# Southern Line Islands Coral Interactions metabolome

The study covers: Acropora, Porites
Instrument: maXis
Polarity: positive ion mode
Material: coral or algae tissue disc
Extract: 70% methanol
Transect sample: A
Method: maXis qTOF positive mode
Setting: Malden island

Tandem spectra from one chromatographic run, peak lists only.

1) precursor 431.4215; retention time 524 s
-----
429.4590; 52
429.3814; 77
413.4035; 100
399.4080; 45
391.3223; 46
389.3367; 43
376.4179; 49
373.3463; 66
373.3156; 47
353.2407; 45
347.3127; 50
345.3570; 47
345.3321; 54
345.2803; 45
329.2596; 47
318.3712; 44
304.1811; 52
278.1970; 45
277.2085; 49
263.2446; 44
246.1910; 43
235.2043; 65
235.1830; 48
234.1463; 48
211.1451; 51
153.0905; 46
139.0761; 44
113.0229; 52
-----

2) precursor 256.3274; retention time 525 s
-----
240.2126; 35
239.3034; 41
239.1999; 27
238.2177; 38
237.1314; 27
235.1158; 35
215.1641; 32
213.2211; 42
213.0816; 36
210.2697; 28
196.2532; 38
182.2359; 41
161.1765; 43
157.1387; 24
154.1048; 34
133.1088; 27
131.1161; 56
126.1543; 38
124.1414; 36
124.1104; 24
121.1283; 65
113.0229; 39
110.1278; 100
107.1116; 49
101.9712; 49
98.1180; 81
97.1120; 34
96.1162; 36
-----

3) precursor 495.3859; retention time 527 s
-----
495.3856; 100
493.4326; 12
465.3937; 6
465.3464; 7
445.4432; 7
436.7355; 7
413.3146; 6
313.2388; 6
307.3100; 8
307.1739; 6
304.2297; 6
293.2180; 8
289.1671; 6
267.7498; 7
256.3220; 8
251.1188; 6
227.0044; 6
225.1071; 6
205.0979; 7
193.1479; 8
179.1509; 6
161.1790; 7
159.0031; 14
153.0859; 7
149.0903; 6
125.0501; 6
123.0703; 7
109.1275; 9
-----

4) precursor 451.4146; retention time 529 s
-----
451.4104; 100
449.3959; 89
449.3629; 91
448.4267; 41
448.3845; 44
421.3086; 35
408.3161; 40
397.2707; 41
377.3607; 35
371.2494; 40
339.2649; 39
338.2484; 56
337.2754; 40
277.2383; 38
265.2053; 36
249.1827; 41
235.1463; 35
199.1966; 36
198.0977; 44
195.1504; 46
191.2247; 39
169.0697; 72
165.1759; 57
164.9586; 34
147.1524; 35
119.1147; 34
111.1411; 36
109.1278; 40
-----

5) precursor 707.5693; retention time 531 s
-----
707.5715; 100
705.5991; 12
515.5242; 16
487.8981; 14
467.4098; 12
465.4409; 14
464.4924; 12
452.4441; 12
450.3972; 16
445.4978; 11
438.9346; 13
401.3065; 12
379.2849; 12
377.2448; 14
365.2791; 13
364.2717; 14
347.2497; 12
346.2505; 15
341.3893; 11
300.2433; 14
284.2116; 12
282.2353; 12
273.2274; 14
232.1950; 14
166.1315; 14
137.0974; 15
126.1387; 13
108.1110; 19
-----

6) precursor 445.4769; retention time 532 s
-----
445.4776; 100
443.4597; 20
402.4809; 6
401.3795; 6
399.3443; 7
369.2998; 5
363.2922; 6
358.3770; 6
343.2380; 6
337.2372; 6
335.2715; 6
331.2128; 6
319.3949; 7
287.3140; 6
278.2833; 6
270.1880; 6
233.1665; 6
223.8277; 6
177.0365; 5
175.1532; 6
167.0667; 10
165.1325; 7
163.1891; 10
133.1341; 6
128.1474; 5
123.0725; 11
122.1249; 6
115.0229; 6
-----

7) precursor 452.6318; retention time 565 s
-----
450.4225; 63
413.3647; 100
399.0659; 73
394.8424; 60
333.2953; 84
327.2328; 73
293.1770; 66
292.2644; 79
282.1717; 60
251.1882; 67
222.1780; 58
211.0584; 63
199.1076; 69
195.1532; 69
194.1812; 66
181.1814; 61
175.1532; 61
173.1726; 66
171.0470; 63
163.1129; 63
159.1562; 60
149.1657; 69
141.0880; 64
138.0873; 79
113.1203; 60
113.0271; 58
97.1258; 75
76.0798; 66
-----

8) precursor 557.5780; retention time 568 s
-----
557.5778; 100
555.6394; 18
555.5725; 29
555.5117; 53
555.0123; 22
554.5655; 33
515.5740; 18
487.5288; 30
432.4864; 20
338.3692; 19
317.3244; 18
309.3196; 21
293.2537; 18
260.1213; 19
254.1432; 18
247.2603; 18
241.2688; 18
237.1702; 26
234.9114; 18
223.1458; 22
218.9706; 18
215.1846; 22
209.1023; 20
197.2246; 18
193.1452; 19
163.1895; 20
157.1137; 25
117.1202; 18
-----

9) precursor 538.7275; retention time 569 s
-----
538.7234; 100
536.7437; 34
536.7017; 9
521.7194; 8
520.7142; 11
497.3954; 6
495.3856; 7
493.9144; 5
441.2991; 5
407.4013; 5
321.3235; 5
289.3466; 5
271.3239; 11
271.2177; 5
250.2157; 4
237.1701; 9
229.2576; 6
200.9989; 13
196.9717; 5
175.0811; 6
152.8531; 7
149.1748; 4
125.1628; 5
121.1318; 4
117.1150; 5
111.1047; 5
108.1102; 6
104.1304; 4
-----

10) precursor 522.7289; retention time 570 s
-----
522.7274; 100
520.9353; 8
520.6053; 7
520.5385; 11
520.4872; 9
520.4398; 8
460.4397; 7
409.3273; 7
375.4233; 8
373.4436; 7
325.2460; 7
303.3186; 7
295.2781; 8
267.2169; 7
256.3197; 7
251.2053; 8
250.2042; 12
237.2064; 7
222.2536; 8
221.0061; 8
195.1406; 7
193.2102; 9
193.1733; 8
183.1816; 13
149.1671; 8
138.1682; 8
125.1672; 10
113.0411; 9
-----

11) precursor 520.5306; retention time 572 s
-----
520.5311; 46
518.5981; 41
518.4891; 21
517.6057; 54
517.5126; 14
481.3689; 15
459.5252; 16
410.4021; 12
408.3751; 29
407.3911; 17
363.3605; 32
362.3633; 14
297.2440; 13
296.2213; 29
278.2046; 55
271.1212; 13
259.2040; 14
252.2083; 27
251.2127; 23
250.2052; 100
232.1876; 34
195.1420; 14
191.2109; 20
191.1523; 45
190.1682; 18
137.1302; 12
123.1145; 19
105.1003; 12
-----

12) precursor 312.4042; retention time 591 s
-----
310.0552; 17
257.2465; 46
254.0956; 27
252.2018; 44
241.2565; 44
203.9819; 40
197.1743; 37
193.1839; 16
180.1380; 14
163.1841; 60
161.1310; 54
137.1113; 59
137.0950; 67
123.1476; 56
113.1224; 51
112.1359; 100
109.1249; 44
-----
